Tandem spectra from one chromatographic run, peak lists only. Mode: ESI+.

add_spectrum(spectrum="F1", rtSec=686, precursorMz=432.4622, masses=np.array([90.993,110.077,158.983,191.093,207.125,226.979,239.292,261.192,299.999,306.135,331.225,375.273,430.293,430.306]), heights=np.array([110,85,678,83,85,999,95,95,88,85,83,95,112,118]))

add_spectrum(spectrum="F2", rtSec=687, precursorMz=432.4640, masses=np.array([90.985,114.106,125.125,158.984,159.987,185.918,195.093,226.980,291.201,373.247,375.255,377.249,430.291,430.358]), heights=np.array([269,190,183,999,286,196,186,458,169,241,241,172,248,193]))

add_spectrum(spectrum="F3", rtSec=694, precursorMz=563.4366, masses=np.array([119.104,123.063,139.144,158.988,226.987,235.176,275.238,289.218,321.174,409.373,445.362,560.659,561.411,561.441]), heights=np.array([147,155,138,403,999,184,141,141,153,144,141,147,386,334]))

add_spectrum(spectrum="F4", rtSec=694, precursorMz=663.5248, masses=np.array([137.154,226.977,439.268,495.336,496.340,497.340,551.407,552.410,553.414,554.417,607.475,608.479,609.485]), heights=np.array([41,48,101,787,352,78,999,517,134,46,698,342,91]))

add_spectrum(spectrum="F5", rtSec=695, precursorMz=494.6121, masses=np.array([121.081,158.984,160.188,175.985,226.983,242.284,254.321,274.169,286.270,359.668,439.260,462.327,491.386,491.821]), heights=np.array([438,600,447,457,742,619,999,523,447,476,495,466,714,495]))

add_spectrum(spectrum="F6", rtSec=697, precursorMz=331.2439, masses=np.array([110.107,118.085,119.095,122.116,164.126,191.089,241.110,269.310,275.034,276.141,285.197,286.109,329.228,331.247]), heights=np.array([151,228,159,142,220,190,125,194,65,65,56,60,159,999]))

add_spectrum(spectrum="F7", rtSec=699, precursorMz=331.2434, masses=np.array([96.871,149.141,155.119,205.108,237.155,255.203,272.166,273.201,291.147,292.150,298.815,328.340,329.231,331.246]), heights=np.array([101,116,98,101,133,125,101,101,101,118,116,108,170,999]))

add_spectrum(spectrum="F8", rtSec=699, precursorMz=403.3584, masses=np.array([135.107,191.084,201.179,215.119,233.174,263.107,287.172,317.251,319.261,331.248,345.274,347.213,348.302,354.207]), heights=np.array([538,494,461,483,472,494,758,582,582,571,999,516,516,593]))

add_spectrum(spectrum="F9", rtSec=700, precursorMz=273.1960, masses=np.array([95.092,107.100,123.135,133.000,137.077,151.162,152.076,161.130,172.135,184.131,198.149,202.179,271.266,273.200]), heights=np.array([149,531,425,383,478,425,138,276,563,489,276,308,372,999]))

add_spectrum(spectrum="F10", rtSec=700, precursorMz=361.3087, masses=np.array([97.107,103.026,108.069,158.982,181.008,186.075,205.067,226.982,245.094,255.180,273.145,359.173,359.234,359.275]), heights=np.array([131,135,141,999,138,158,155,138,191,145,148,131,250,131]))

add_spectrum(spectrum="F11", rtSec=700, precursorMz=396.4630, masses=np.array([99.106,130.141,139.094,168.197,191.099,284.333,289.261,298.339,335.221,360.309,378.270,378.454,394.264,396.465]), heights=np.array([130,147,138,147,130,250,153,147,132,127,150,248,181,999]))

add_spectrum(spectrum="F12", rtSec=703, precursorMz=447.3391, masses=np.array([122.052,123.056,158.985,173.052,175.054,259.048,313.164,335.220,389.288,404.355,405.312,445.338,445.388,445.423]), heights=np.array([248,307,296,275,275,269,285,275,307,254,259,787,999,697]))

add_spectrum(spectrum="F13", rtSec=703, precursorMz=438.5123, masses=np.array([111.099,125.123,137.146,182.112,193.186,196.099,212.234,242.279,249.154,304.347,347.295,379.234,432.924,436.288]), heights=np.array([670,597,560,585,573,548,548,999,597,560,670,597,707,658]))

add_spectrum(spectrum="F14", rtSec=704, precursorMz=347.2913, masses=np.array([109.036,123.101,205.075,231.170,237.143,255.191,257.166,279.167,290.263,291.308,293.251,299.195,305.191,336.383]), heights=np.array([806,999,631,859,824,736,719,666,701,876,876,754,719,683]))

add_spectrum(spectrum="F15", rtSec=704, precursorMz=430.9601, masses=np.array([90.991,107.102,123.057,123.831,158.984,218.108,226.982,251.216,319.263,360.263,371.261,429.310,429.351,429.399]), heights=np.array([172,144,159,156,999,165,576,153,150,150,251,162,334,178]))

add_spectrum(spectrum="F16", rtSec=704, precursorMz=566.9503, masses=np.array([125.108,158.984,179.127,226.983,282.354,447.327,510.621,522.627,535.375,563.460,563.907,564.381,564.459,565.402]), heights=np.array([66,495,65,999,114,65,133,109,66,119,68,72,227,113]))

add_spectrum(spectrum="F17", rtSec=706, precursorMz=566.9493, masses=np.array([158.985,226.982,227.982,282.347,284.346,294.981,295.198,454.555,499.443,563.458,564.456,564.713,565.392,565.440]), heights=np.array([272,999,80,98,108,111,95,121,79,116,185,80,120,152]))

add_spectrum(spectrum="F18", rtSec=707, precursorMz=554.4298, masses=np.array([216.953,226.983,259.884,461.268,516.583,517.580,551.117,551.366,551.430,551.705,552.430,552.653,552.684,554.438]), heights=np.array([655,827,364,384,430,397,370,404,780,476,377,509,615,999]))

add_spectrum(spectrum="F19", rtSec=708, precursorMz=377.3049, masses=np.array([108.064,137.116,150.116,191.093,193.112,221.174,238.145,251.132,264.163,275.165,319.243,333.245,375.293,375.368]), heights=np.array([310,277,271,299,593,333,440,344,265,271,260,254,999,378]))

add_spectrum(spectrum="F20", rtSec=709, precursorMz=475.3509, masses=np.array([58.047,116.069,172.143,179.130,250.143,267.155,307.158,389.361,403.258,405.319,473.284,473.326,473.392,473.464]), heights=np.array([317,505,376,311,300,300,317,329,300,300,576,617,999,682]))

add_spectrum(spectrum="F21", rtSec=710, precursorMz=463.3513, masses=np.array([111.096,226.982,235.154,277.214,278.179,303.267,373.400,379.279,401.366,403.371,461.350,461.367,461.378,461.417]), heights=np.array([333,633,644,466,300,500,405,294,394,377,999,683,777,738]))

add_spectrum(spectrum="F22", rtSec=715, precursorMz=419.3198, masses=np.array([109.110,127.051,146.998,237.148,293.172,303.231,310.305,351.772,373.296,401.323,417.263,417.305,417.336,419.320]), heights=np.array([95,105,105,91,161,200,107,111,95,118,151,326,283,999]))

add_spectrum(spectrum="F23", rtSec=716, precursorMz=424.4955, masses=np.array([172.186,173.189,197.134,214.235,218.239,220.149,222.906,266.120,284.342,289.070,289.165,296.357,297.352,368.207]), heights=np.array([999,333,384,333,369,413,420,333,413,405,651,579,616,348]))

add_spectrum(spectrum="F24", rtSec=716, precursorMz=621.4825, masses=np.array([123.088,137.144,211.259,216.946,226.971,254.303,255.318,256.284,297.094,574.641,587.630,619.343,619.437,619.568]), heights=np.array([397,404,442,381,999,381,450,389,397,381,458,427,725,542]))

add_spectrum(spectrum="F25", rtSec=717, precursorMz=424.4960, masses=np.array([94.070,96.994,107.099,158.170,172.186,173.191,182.854,193.098,206.142,209.110,247.162,249.241,275.198,296.356]), heights=np.array([611,647,576,670,999,611,705,764,658,600,600,634,600,987]))

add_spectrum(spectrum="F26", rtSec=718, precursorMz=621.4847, masses=np.array([121.114,123.054,216.943,226.966,295.175,309.196,404.318,439.057,484.309,511.600,553.525,618.570,618.613,619.461]), heights=np.array([385,385,901,999,475,549,393,418,393,434,508,589,721,737]))

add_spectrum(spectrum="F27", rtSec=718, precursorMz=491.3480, masses=np.array([218.933,249.137,261.169,277.166,329.274,472.381,488.355,488.446,488.474,488.563,489.362,489.411,489.430,491.346]), heights=np.array([467,285,291,511,285,302,324,384,434,324,999,505,516,489]))

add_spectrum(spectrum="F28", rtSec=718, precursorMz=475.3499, masses=np.array([117.072,135.015,172.127,193.094,231.124,335.206,363.284,375.282,403.310,419.291,446.306,472.530,473.363,473.439]), heights=np.array([289,452,384,273,268,268,673,263,321,384,268,273,941,999]))

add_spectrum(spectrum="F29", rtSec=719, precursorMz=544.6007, masses=np.array([96.981,101.066,213.135,223.133,240.154,279.185,331.201,343.162,361.301,485.496,541.549,542.433,542.480,542.548]), heights=np.array([700,700,756,770,756,685,742,942,756,700,714,999,828,828]))

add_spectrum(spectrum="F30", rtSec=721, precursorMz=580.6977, masses=np.array([219.194,226.980,254.308,255.312,282.344,283.349,284.327,307.220,419.176,492.598,523.651,562.650,577.459,578.414]), heights=np.array([503,503,999,726,925,528,611,834,520,719,982,619,619,636]))

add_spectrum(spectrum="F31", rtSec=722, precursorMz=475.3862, masses=np.array([95.094,116.063,211.114,226.894,326.146,387.272,429.388,457.379,473.267,473.294,473.334,473.376,473.442,475.391]), heights=np.array([379,387,387,372,401,656,510,489,379,605,576,547,999,620]))

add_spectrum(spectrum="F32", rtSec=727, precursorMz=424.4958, masses=np.array([97.117,111.144,172.193,173.198,200.229,224.129,228.263,256.304,287.156,288.159,301.190,365.280,421.292,422.343]), heights=np.array([151,172,999,191,210,140,320,248,124,127,124,151,127,140]))

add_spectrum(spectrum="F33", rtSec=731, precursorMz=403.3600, masses=np.array([116.072,123.133,167.063,176.117,180.182,205.142,261.150,291.272,301.226,315.259,331.271,343.237,343.314,377.676]), heights=np.array([754,868,754,770,802,852,787,999,787,983,802,737,852,819]))

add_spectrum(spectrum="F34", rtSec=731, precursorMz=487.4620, masses=np.array([171.027,177.149,216.953,265.152,297.345,303.298,332.262,349.207,401.359,402.362,446.484,480.368,485.386,485.463]), heights=np.array([434,358,496,358,469,365,351,379,400,400,503,358,372,999]))

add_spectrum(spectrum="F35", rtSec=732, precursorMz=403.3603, masses=np.array([105.083,177.083,178.146,187.098,208.005,248.176,317.253,317.304,331.304,335.227,346.221,359.268,359.298,401.352]), heights=np.array([847,762,762,847,830,847,847,898,914,999,796,880,914,830]))

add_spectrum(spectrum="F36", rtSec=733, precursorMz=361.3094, masses=np.array([90.986,123.095,125.126,158.984,163.128,165.109,193.084,263.153,268.328,275.152,293.162,303.228,312.265,361.307]), heights=np.array([986,569,670,898,620,632,544,620,544,569,544,696,569,999]))

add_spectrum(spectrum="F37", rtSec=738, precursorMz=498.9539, masses=np.array([90.989,158.981,226.974,240.300,254.309,272.319,282.348,371.285,389.276,431.382,452.529,463.321,496.595,496.725]), heights=np.array([168,538,564,105,164,154,208,141,97,120,177,99,999,99]))

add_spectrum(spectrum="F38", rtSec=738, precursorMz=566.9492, masses=np.array([158.982,208.105,213.203,226.975,282.345,284.325,294.964,390.433,510.605,530.843,563.442,564.445,564.658,564.720]), heights=np.array([409,73,79,999,129,165,74,74,86,75,139,183,95,90]))

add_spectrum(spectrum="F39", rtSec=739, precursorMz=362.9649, masses=np.array([90.989,125.077,158.980,205.103,226.974,276.223,303.197,303.212,305.206,360.293,361.169,361.200,361.271,361.308]), heights=np.array([104,100,719,149,395,106,133,96,102,100,100,228,561,999]))

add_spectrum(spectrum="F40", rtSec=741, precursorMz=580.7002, masses=np.array([226.974,254.310,256.289,282.343,283.344,291.189,296.360,305.207,333.310,364.158,443.216,538.449,562.662,577.452]), heights=np.array([674,754,377,999,372,353,250,330,273,259,288,283,655,288]))

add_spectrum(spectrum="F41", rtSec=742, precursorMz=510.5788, masses=np.array([158.984,226.287,252.295,254.311,272.328,279.187,287.239,295.187,352.178,464.570,465.747,492.571,507.388,508.395]), heights=np.array([211,390,264,932,255,251,233,278,215,999,215,475,273,609]))

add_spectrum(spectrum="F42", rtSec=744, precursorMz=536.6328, masses=np.array([127.119,161.114,183.081,193.105,284.322,298.339,467.674,475.471,495.323,533.425,534.386,534.535,534.606,534.642]), heights=np.array([484,484,573,484,999,662,514,494,742,960,920,613,939,544]))

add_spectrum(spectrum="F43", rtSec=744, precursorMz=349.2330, masses=np.array([122.109,123.134,155.078,179.008,187.165,193.101,233.143,237.168,275.190,275.785,281.167,289.213,291.179,347.290]), heights=np.array([862,882,862,999,979,941,843,803,901,882,843,901,823,882]))

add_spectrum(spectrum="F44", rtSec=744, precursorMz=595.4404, masses=np.array([121.075,201.133,226.976,254.314,282.345,321.166,321.254,342.238,362.972,383.255,539.648,575.496,593.342,593.430]), heights=np.array([340,368,354,832,590,451,368,361,541,423,562,354,493,999]))

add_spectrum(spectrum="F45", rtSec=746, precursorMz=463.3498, masses=np.array([142.071,193.104,195.044,243.877,265.212,305.275,322.218,374.380,389.291,393.269,461.323,461.356,461.403,463.347]), heights=np.array([88,104,88,93,89,88,84,166,95,120,438,173,229,999]))

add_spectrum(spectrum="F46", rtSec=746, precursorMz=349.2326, masses=np.array([121.069,121.109,123.088,136.134,194.108,222.129,258.247,291.146,329.216,331.183,333.205,347.179,347.229,347.291]), heights=np.array([799,699,616,682,865,649,699,766,666,799,733,766,999,799]))

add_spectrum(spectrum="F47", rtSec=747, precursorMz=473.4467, masses=np.array([116.064,125.121,135.054,153.068,174.129,187.114,313.238,352.159,413.333,415.327,431.280,471.352,471.405,473.445]), heights=np.array([223,232,232,250,223,219,372,228,232,280,228,280,464,999]))

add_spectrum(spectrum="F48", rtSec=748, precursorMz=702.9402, masses=np.array([74.895,137.145,158.980,226.975,294.970,362.965,363.974,364.291,417.273,430.958,699.561,700.068,700.726,700.842]), heights=np.array([45,46,90,999,186,184,52,48,46,181,72,82,74,49]))

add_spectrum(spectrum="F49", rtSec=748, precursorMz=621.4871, masses=np.array([158.984,197.252,215.140,216.947,218.949,226.976,254.308,282.345,362.966,510.621,618.471,619.433,619.481,621.482]), heights=np.array([231,136,126,221,126,219,211,139,131,153,250,238,146,999]))

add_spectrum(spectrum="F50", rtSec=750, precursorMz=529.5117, masses=np.array([133.111,158.977,226.977,280.301,341.181,376.383,436.304,443.430,445.394,526.676,527.385,527.431,527.506,527.547]), heights=np.array([385,511,999,437,459,474,540,747,414,681,548,466,607,414]))

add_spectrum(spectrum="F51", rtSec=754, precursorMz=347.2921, masses=np.array([119.100,205.108,213.077,217.068,232.731,235.127,249.150,275.199,277.187,287.190,288.194,289.212,291.186,345.227]), heights=np.array([610,999,675,493,480,467,713,584,480,571,558,506,493,558]))

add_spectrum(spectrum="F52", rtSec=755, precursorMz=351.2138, masses=np.array([123.059,150.118,176.999,185.147,209.103,251.129,251.160,253.148,289.146,293.188,295.202,304.241,308.838,349.285]), heights=np.array([999,566,544,500,511,500,533,522,511,611,677,500,566,577]))

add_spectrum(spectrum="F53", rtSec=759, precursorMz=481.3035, masses=np.array([195.089,208.133,215.059,292.163,301.248,345.240,351.230,365.212,415.301,416.300,419.343,427.267,479.338,479.348]), heights=np.array([774,633,717,886,802,872,999,704,647,661,661,647,985,830]))

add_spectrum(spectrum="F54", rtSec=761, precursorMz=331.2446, masses=np.array([116.092,135.120,215.163,231.167,233.248,245.226,246.250,261.191,268.300,275.161,292.850,315.239,316.343,329.238]), heights=np.array([803,744,744,764,959,784,901,784,725,764,999,705,862,862]))

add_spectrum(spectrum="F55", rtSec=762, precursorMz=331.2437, masses=np.array([67.053,114.866,128.975,134.058,138.990,151.123,153.129,163.142,184.145,195.069,200.172,215.157,275.165,329.239]), heights=np.array([759,684,759,759,647,666,740,777,814,832,999,869,814,888]))

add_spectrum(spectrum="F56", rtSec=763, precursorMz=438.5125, masses=np.array([114.108,115.090,137.117,181.111,183.053,186.214,189.094,189.115,264.197,273.222,301.174,314.391,334.258,435.308]), heights=np.array([279,442,431,262,317,999,300,251,273,295,262,360,273,295]))

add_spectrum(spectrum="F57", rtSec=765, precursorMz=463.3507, masses=np.array([191.148,191.214,226.978,235.160,237.136,243.088,323.225,373.417,389.302,443.403,460.398,461.332,461.377,461.421]), heights=np.array([400,466,414,385,636,414,644,444,689,444,540,999,969,947]))

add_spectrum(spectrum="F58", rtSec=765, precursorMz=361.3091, masses=np.array([111.062,158.986,159.989,181.008,191.003,221.186,226.983,255.161,261.183,291.242,303.249,345.245,359.272,361.310]), heights=np.array([299,999,325,280,286,299,286,318,350,312,509,331,331,312]))

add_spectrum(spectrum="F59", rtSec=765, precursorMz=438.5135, masses=np.array([186.214,194.118,214.257,218.124,223.177,275.231,298.351,299.238,322.213,325.182,371.223,377.687,391.262,436.305]), heights=np.array([999,286,245,250,260,276,271,317,276,328,338,255,416,343]))

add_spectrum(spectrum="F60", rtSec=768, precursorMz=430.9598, masses=np.array([149.081,156.974,158.985,191.131,193.106,221.142,226.984,248.125,251.163,265.267,311.343,374.318,415.190,429.310]), heights=np.array([130,130,999,119,150,138,296,125,145,132,202,127,150,135]))

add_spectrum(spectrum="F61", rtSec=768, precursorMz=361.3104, masses=np.array([123.108,133.001,137.116,153.120,158.987,193.119,200.785,203.218,223.120,262.322,275.234,291.190,305.255,359.293]), heights=np.array([182,191,207,203,999,224,178,195,187,178,195,191,315,265]))

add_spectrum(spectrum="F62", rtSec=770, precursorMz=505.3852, masses=np.array([193.104,223.193,235.161,237.137,279.188,284.335,335.225,371.217,446.430,486.468,503.359,503.391,503.466,503.534]), heights=np.array([225,206,253,272,225,264,261,206,235,235,543,608,999,257]))

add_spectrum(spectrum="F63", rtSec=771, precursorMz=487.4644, masses=np.array([111.134,153.075,162.962,181.143,188.061,216.953,226.984,277.204,277.250,375.299,380.292,485.274,485.340,485.453]), heights=np.array([466,415,415,406,406,677,567,423,466,449,508,457,618,999]))

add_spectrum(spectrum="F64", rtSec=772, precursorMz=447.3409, masses=np.array([146.122,158.986,175.052,179.009,202.160,226.976,247.163,259.070,305.253,389.350,445.287,445.335,445.386,445.423]), heights=np.array([331,441,441,375,331,331,728,502,353,447,331,541,999,806]))

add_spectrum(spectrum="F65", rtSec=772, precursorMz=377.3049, masses=np.array([95.102,107.982,149.077,153.077,160.131,164.135,231.887,263.202,276.263,289.205,320.226,328.929,357.287,375.293]), heights=np.array([369,412,357,333,303,351,351,291,285,436,303,309,285,999]))

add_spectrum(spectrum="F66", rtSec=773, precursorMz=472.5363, masses=np.array([116.068,158.985,172.136,179.097,191.177,193.105,217.138,251.155,251.212,307.228,415.281,417.352,455.299,456.132]), heights=np.array([999,293,660,232,288,344,265,311,232,242,237,423,260,242]))

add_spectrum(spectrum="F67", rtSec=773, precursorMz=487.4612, masses=np.array([158.980,191.821,213.138,215.186,226.974,333.181,349.242,359.257,386.292,403.381,430.322,485.339,485.376,485.459]), heights=np.array([500,322,329,404,609,363,329,349,335,329,335,609,746,999]))

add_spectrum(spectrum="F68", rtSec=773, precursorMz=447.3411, masses=np.array([107.981,119.096,123.059,158.981,193.109,226.974,251.123,331.248,359.330,377.222,445.273,445.333,445.386,445.424]), heights=np.array([408,355,597,360,455,355,437,360,420,319,414,620,804,999]))

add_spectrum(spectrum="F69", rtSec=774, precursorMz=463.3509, masses=np.array([107.980,123.043,166.076,171.085,193.109,319.236,349.225,351.213,401.358,417.312,445.242,461.272,461.362,461.408]), heights=np.array([406,398,390,390,631,406,390,578,406,631,451,931,473,999]))

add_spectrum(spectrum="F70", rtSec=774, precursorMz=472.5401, masses=np.array([110.116,116.069,135.023,172.135,174.139,281.164,334.020,359.188,386.679,398.447,403.289,415.342,435.236,472.545]), heights=np.array([90,116,92,258,88,92,92,88,97,88,105,156,90,999]))

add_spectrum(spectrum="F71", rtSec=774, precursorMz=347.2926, masses=np.array([151.162,165.154,177.144,199.896,204.120,260.203,261.183,264.196,268.142,277.176,286.193,287.194,303.242,319.182]), heights=np.array([768,826,768,941,864,788,884,864,807,749,807,999,980,768]))

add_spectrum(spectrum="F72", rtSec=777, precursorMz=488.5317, masses=np.array([119.100,158.980,206.944,216.953,217.114,223.120,226.983,235.160,263.154,304.236,387.272,429.312,429.387,486.409]), heights=np.array([597,723,643,803,689,689,815,918,872,654,803,758,999,965]))

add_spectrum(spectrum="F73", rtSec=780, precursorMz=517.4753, masses=np.array([158.982,243.973,263.208,315.125,321.274,347.301,374.314,435.386,446.352,499.449,502.877,515.424,515.475,515.504]), heights=np.array([397,317,285,232,294,232,294,241,223,308,232,504,428,999]))

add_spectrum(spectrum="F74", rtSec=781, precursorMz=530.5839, masses=np.array([123.056,158.982,226.980,273.142,293.172,305.169,336.232,391.264,429.413,444.360,472.432,527.464,528.369,530.588]), heights=np.array([52,85,173,50,54,50,52,73,56,54,60,58,59,999]))

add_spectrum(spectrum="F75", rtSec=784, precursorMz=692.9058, masses=np.array([155.123,174.956,216.949,218.937,226.980,236.960,255.179,360.742,362.969,387.298,430.958,624.494,689.609,690.856]), heights=np.array([242,246,581,270,999,228,228,260,321,232,270,228,311,353]))

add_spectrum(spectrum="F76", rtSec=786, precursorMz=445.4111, masses=np.array([107.979,155.085,173.038,245.070,245.104,277.212,288.224,313.198,317.210,345.224,443.352,443.372,443.383,445.409]), heights=np.array([666,522,432,576,477,477,414,513,522,423,594,414,576,999]))

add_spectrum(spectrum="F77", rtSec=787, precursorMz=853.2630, masses=np.array([158.986,226.978,309.069,343.209,347.257,347.289,362.971,378.941,430.962,446.936,447.947,651.966,715.630,853.258]), heights=np.array([337,999,375,387,475,531,418,381,500,443,500,325,350,699]))

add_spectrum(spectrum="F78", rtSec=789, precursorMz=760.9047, masses=np.array([68.914,216.946,226.974,243.111,251.153,352.935,354.943,362.963,363.976,413.092,420.938,430.957,536.673,691.503]), heights=np.array([202,433,999,180,298,613,253,433,261,187,426,261,187,198]))

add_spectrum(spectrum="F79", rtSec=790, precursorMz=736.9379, masses=np.array([158.982,225.142,226.976,228.984,362.262,362.966,430.963,431.966,498.959,523.653,578.515,634.942,702.943,733.646]), heights=np.array([291,130,999,120,146,270,458,146,176,141,125,192,278,150]))

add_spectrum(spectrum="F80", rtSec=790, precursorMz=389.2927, masses=np.array([137.145,158.979,162.126,185.003,200.167,219.123,235.151,287.187,319.263,329.257,333.212,345.377,363.228,389.292]), heights=np.array([173,270,154,132,179,148,154,151,151,163,154,163,185,999]))

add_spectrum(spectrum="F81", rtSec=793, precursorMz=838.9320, masses=np.array([158.974,226.975,294.971,331.257,335.259,362.965,430.960,431.971,498.956,499.977,566.949,572.918,634.946,828.937]), heights=np.array([145,956,264,161,142,960,999,124,242,149,138,100,134,140]))

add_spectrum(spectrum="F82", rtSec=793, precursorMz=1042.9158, masses=np.array([226.980,362.962,430.973,498.954,498.961,530.585,531.590,532.590,536.665,538.652,566.960,634.953,702.944,770.922]), heights=np.array([306,252,350,296,246,429,422,265,999,334,246,384,359,176]))

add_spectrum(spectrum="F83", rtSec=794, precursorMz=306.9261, masses=np.array([164.995,168.023,194.103,207.034,208.107,224.074,232.923,235.127,239.152,244.198,260.053,289.154,305.189,305.235]), heights=np.array([201,246,246,251,201,281,251,201,216,196,201,231,999,191]))

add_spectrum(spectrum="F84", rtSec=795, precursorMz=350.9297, masses=np.array([123.095,156.050,189.029,203.101,206.940,214.938,232.951,249.191,250.972,251.218,281.301,288.768,307.943,349.226]), heights=np.array([319,391,348,348,348,999,391,340,348,384,376,413,362,927]))

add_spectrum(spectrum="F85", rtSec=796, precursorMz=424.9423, masses=np.array([141.103,186.944,188.064,196.959,214.941,215.945,232.952,235.158,250.971,255.868,273.037,283.181,341.876,412.898]), heights=np.array([211,211,226,235,999,312,596,264,226,216,235,245,235,216]))

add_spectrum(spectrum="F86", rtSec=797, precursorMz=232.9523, masses=np.array([118.918,138.109,140.932,142.038,156.912,158.942,171.042,176.960,176.986,185.911,186.914,199.076,204.961,210.139]), heights=np.array([368,390,571,383,346,999,323,323,398,376,346,360,376,323]))

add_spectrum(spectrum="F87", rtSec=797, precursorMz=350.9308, masses=np.array([163.103,186.952,191.189,214.938,237.026,239.152,247.973,249.886,250.959,288.937,303.239,331.221,349.242,349.311]), heights=np.array([599,434,391,999,400,452,400,391,426,460,478,478,426,495]))

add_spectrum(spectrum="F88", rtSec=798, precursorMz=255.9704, masses=np.array([112.933,117.084,120.102,130.945,140.930,142.963,155.147,158.942,168.941,174.001,176.965,194.936,201.940,242.909]), heights=np.array([348,311,333,282,652,326,275,999,514,362,615,333,297,297]))

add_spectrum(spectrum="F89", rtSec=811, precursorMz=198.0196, masses=np.array([107.003,110.995,116.949,120.967,125.945,135.972,138.977,139.977,140.965,154.946,156.981,158.986,169.095,174.993]), heights=np.array([242,348,341,502,292,248,751,248,490,323,999,279,236,453]))

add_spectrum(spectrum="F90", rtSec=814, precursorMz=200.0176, masses=np.array([76.029,113.976,116.994,118.084,120.965,122.964,128.965,134.976,138.965,138.982,156.976,156.992,174.990,176.999]), heights=np.array([359,320,431,300,353,300,294,353,503,633,999,836,333,359]))

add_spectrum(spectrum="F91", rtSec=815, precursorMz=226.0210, masses=np.array([98.972,101.958,104.974,121.941,134.958,136.967,138.979,140.966,148.964,156.990,165.955,166.971,174.998,184.987]), heights=np.array([511,488,644,477,477,522,788,544,955,999,511,843,488,544]))

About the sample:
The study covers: Acropora, Porites
Instrument: maXis
Transect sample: D
Setting: Starbuck island
Extract: 70% methanol
Method: maXis qTOF positive mode
Material: coral or algae tissue disc
Title: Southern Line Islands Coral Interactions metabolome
